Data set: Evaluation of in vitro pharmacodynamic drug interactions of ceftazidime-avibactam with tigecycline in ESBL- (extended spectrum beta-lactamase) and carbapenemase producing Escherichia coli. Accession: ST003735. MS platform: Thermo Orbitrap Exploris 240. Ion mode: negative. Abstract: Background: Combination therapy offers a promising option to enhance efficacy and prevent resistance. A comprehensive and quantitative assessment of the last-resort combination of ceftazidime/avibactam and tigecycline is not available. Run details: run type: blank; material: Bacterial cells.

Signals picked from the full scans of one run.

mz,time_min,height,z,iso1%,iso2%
227.1290,1.62,1.3e6,-,-,-
187.1341,1.62,1.3e6,-,-,-
241.0306,1.62,1.3e6,-,-,-
342.9982,1.62,1.3e6,-,-,-
688.4923,1.62,1.2e6,1,53,-
157.0872,1.62,1.0e6,-,-,-
147.9467,1.62,9.2e5,-,-,-
221.0308,1.62,8.5e5,-,-,-
251.0594,1.62,7.6e5,1,11,-
87.0452,1.62,7.5e5,-,-,-
403.0196,1.62,7.4e5,-,-,-
367.0348,1.62,7.0e5,-,-,-
714.5074,1.62,6.9e5,1,44,-
114.9364,1.62,6.8e5,-,-,-
177.0923,1.62,6.5e5,-,-,-
183.1028,1.62,6.1e5,-,-,-
702.5078,1.62,5.8e5,1,48,-
742.5389,1.62,5.6e5,1,44,-
125.9004,1.62,5.4e5,-,-,-
237.1134,1.62,5.3e5,-,-,-
213.1134,1.62,5.2e5,-,-,-
307.1222,1.62,4.8e5,-,-,-
159.1029,1.62,4.6e5,-,-,-
211.0976,1.62,4.5e5,-,-,-
207.0122,1.62,4.5e5,-,-,-
257.1397,1.62,4.5e5,-,-,-
125.8993,1.62,4.1e5,-,-,-
149.9449,1.62,4.1e5,-,-,-
169.0872,1.62,4.0e5,-,-,-
686.4707,1.62,3.9e5,2,56,-
187.0977,1.62,3.8e5,-,-,-
185.1185,1.62,3.6e5,-,-,-
243.0277,1.62,3.5e5,-,-,-
143.0715,1.62,3.5e5,-,-,-
325.1660,1.62,3.4e5,-,-,-
343.0527,1.62,3.2e5,-,-,-
202.0293,1.62,3.1e5,-,-,-
103.9568,1.62,3.1e5,-,-,-
116.9346,1.62,3.1e5,-,-,-
329.2337,1.62,3.1e5,-,-,-
216.9945,1.62,3.1e5,-,-,-
321.1015,1.62,3.1e5,-,-,-
335.2229,1.62,3.0e5,-,-,-
127.0766,1.62,3.0e5,-,-,-
215.1290,1.62,2.9e5,-,-,-
417.2288,1.62,2.9e5,1,32,-
181.0178,1.62,2.8e5,-,-,-
229.1446,1.62,2.8e5,-,-,-
201.1134,1.62,2.7e5,-,-,-
155.0716,1.62,2.2e5,-,-,-
690.5090,1.62,2.2e5,1,54,-
243.1239,1.62,2.1e5,-,-,-
127.8974,1.62,2.1e5,-,-,-
225.1498,1.62,2.0e5,-,-,-
389.1646,1.62,2.0e5,-,-,-
167.8367,1.62,1.9e5,-,-,-
199.0978,1.62,1.9e5,-,-,-
662.4768,1.62,1.8e5,-,-,-
129.0559,1.62,1.7e5,-,-,-
225.1134,1.62,1.7e5,-,-,-
141.0922,1.62,1.6e5,-,-,-
275.1501,1.62,1.5e5,-,-,-
730.5393,1.62,1.5e5,-,-,-
245.1397,1.62,1.4e5,-,-,-
203.9396,1.62,1.3e5,-,-,-
87.0088,1.62,1.3e5,-,-,-
102.0643,1.62,1.0e5,-,-,-
302.9852,1.62,9.6e4,-,-,-
371.2446,1.62,8.8e4,-,-,-
315.1814,1.62,8.2e4,-,-,-
210.9318,1.62,7.8e4,-,-,-
128.0355,1.62,5.9e4,-,-,-
65.0146,1.63,1.4e6,-,-,-
132.8680,1.63,8.8e5,-,-,-
223.7985,1.63,8.6e5,-,-,-
212.8349,1.63,7.9e5,-,-,-
171.8319,1.63,7.7e5,-,-,-
214.8330,1.63,7.4e5,-,-,-
221.8007,1.63,6.4e5,-,-,-
134.8650,1.63,4.7e5,-,-,-
225.7959,1.63,4.4e5,-,-,-
134.8663,1.63,2.9e5,-,-,-
136.8632,1.63,2.0e5,-,-,-
304.9791,1.64,1.8e5,-,-,-
159.0679,1.64,6.2e4,-,-,-
450.3594,1.64,4.5e4,-,-,-
138.8603,1.64,3.9e4,-,-,-
412.3186,1.65,1.1e5,1,22,-
352.2974,1.65,4.2e4,-,-,-
199.0072,1.66,5.2e4,-,-,-
192.9116,1.66,3.8e4,-,-,-
141.0171,1.67,1.1e6,-,-,-
194.9060,1.67,7.1e5,-,-,-
195.9060,1.67,9.5e4,-,-,-
181.9919,1.68,3.9e5,1,7,-
236.9530,1.68,1.1e5,-,-,-
92.9281,1.68,5.9e4,-,-,-
137.0246,1.68,5.2e4,-,-,-
94.9252,1.68,3.5e4,-,-,-
330.1561,1.68,3.3e4,-,-,-
138.9877,1.68,3.1e4,-,-,-
301.1658,1.68,2.7e4,-,-,-
186.1137,1.69,3.0e5,1,12,-
331.1499,1.69,6.1e4,1,22,-
173.0044,1.69,3.9e4,-,-,-
74.0329,1.70,4.5e5,1,12,-
165.0195,1.70,9.2e4,-,-,-
145.0522,1.70,4.0e4,-,-,-
155.0327,1.70,2.9e4,-,-,-
160.9357,1.72,6.4e4,-,-,-
248.9734,1.72,3.9e4,-,-,-
159.9394,1.72,2.7e4,-,-,-
131.0715,1.73,2.8e4,-,-,-
141.0171,1.74,1.2e6,-,-,-
60.0201,1.76,4.7e4,-,-,-
261.0671,1.76,3.4e4,-,-,-
132.8679,1.79,3.9e5,-,-,-
163.8405,1.79,2.4e5,-,-,-
165.8375,1.79,2.2e5,-,-,-
171.8320,1.79,1.3e5,-,-,-
167.8346,1.80,7.7e4,-,-,-
61.9875,1.80,3.6e4,-,-,-
155.8743,1.81,2.8e5,-,-,-
156.9910,1.81,2.8e5,-,-,-
157.8726,1.81,1.1e5,-,-,-
159.8696,1.81,3.5e4,-,-,-
157.8713,1.81,3.0e4,-,-,-
179.0383,1.82,1.1e5,-,-,-
136.8633,1.83,1.1e5,-,-,-
198.0787,1.83,3.0e4,-,-,-
213.0896,1.83,2.9e4,-,-,-
158.9393,1.85,9.6e4,-,-,-
202.0265,1.85,3.9e4,-,-,-
141.0171,1.86,1.4e6,-,-,-
132.8680,1.87,4.5e5,-,-,-
156.9910,1.88,2.9e5,-,-,-
187.0978,1.88,6.3e4,-,-,-
174.8295,1.88,3.8e4,-,-,-
171.0124,1.88,3.6e4,-,-,-
136.8634,1.89,1.1e5,-,-,-
100.9337,1.89,8.7e4,-,-,-
130.9443,1.89,6.9e4,-,-,-
141.0171,1.96,1.4e6,-,-,-
156.9910,1.96,3.3e5,-,-,-
203.0233,1.96,4.4e4,-,-,-
65.0146,1.97,4.7e5,-,-,-
109.0408,1.97,2.2e5,-,-,-
145.0521,1.97,1.3e5,-,-,-
132.0569,1.97,1.2e5,-,-,-
107.0364,1.97,1.1e5,-,-,-
124.0517,1.97,9.7e4,-,-,-
171.0679,1.97,8.7e4,-,-,-
107.0446,1.97,8.5e4,-,-,-
157.0522,1.97,7.8e4,-,-,-
159.0679,1.97,7.2e4,-,-,-
130.0412,1.97,7.0e4,-,-,-
163.0628,1.97,6.5e4,-,-,-
186.0787,1.97,6.4e4,-,-,-
118.0412,1.97,5.9e4,-,-,-
133.0521,1.97,5.7e4,-,-,-
131.0365,1.97,5.6e4,-,-,-
123.0565,1.97,5.1e4,-,-,-
148.0518,1.97,5.0e4,-,-,-
121.0521,1.97,4.2e4,-,-,-
134.0362,1.97,4.1e4,-,-,-
150.0674,1.97,3.7e4,-,-,-
136.0518,1.97,3.7e4,-,-,-
65.9986,1.97,3.6e4,-,-,-
105.0460,1.97,3.6e4,-,-,-
198.0787,1.97,3.5e4,-,-,-
175.0628,1.97,3.4e4,-,-,-
138.0675,1.97,3.4e4,-,-,-
134.0725,1.97,3.3e4,-,-,-
172.0630,1.97,3.3e4,-,-,-
144.0569,1.97,3.3e4,-,-,-
162.0675,1.97,2.8e4,-,-,-
107.0252,1.97,2.7e4,-,-,-
73.0296,1.98,1.4e6,-,-,-
146.9661,1.98,5.8e5,-,-,-
258.0357,1.98,3.1e4,-,-,-
190.8595,1.99,1.1e5,-,-,-
168.9996,1.99,4.6e4,-,-,-
60.0201,2.00,4.4e4,-,-,-
132.8680,2.01,4.4e5,-,-,-
61.0208,2.01,4.8e4,-,-,-
127.0498,2.01,4.1e4,-,-,-
141.0171,2.03,1.3e6,-,-,-
106.0412,2.04,1.2e6,1,5,-
65.0146,2.04,4.5e5,-,-,-
83.0252,2.04,3.9e5,-,-,-
107.0365,2.04,7.2e4,-,-,-
145.0523,2.04,6.5e4,-,-,-
132.0569,2.04,5.7e4,-,-,-
73.0296,2.05,1.1e6,-,-,-
136.8634,2.05,1.1e5,-,-,-
119.9471,2.06,9.4e4,-,-,-
132.8680,2.08,4.2e5,-,-,-
179.0383,2.09,9.5e4,-,-,-
61.0206,2.09,5.3e4,-,-,-
192.8565,2.10,7.9e4,-,-,-
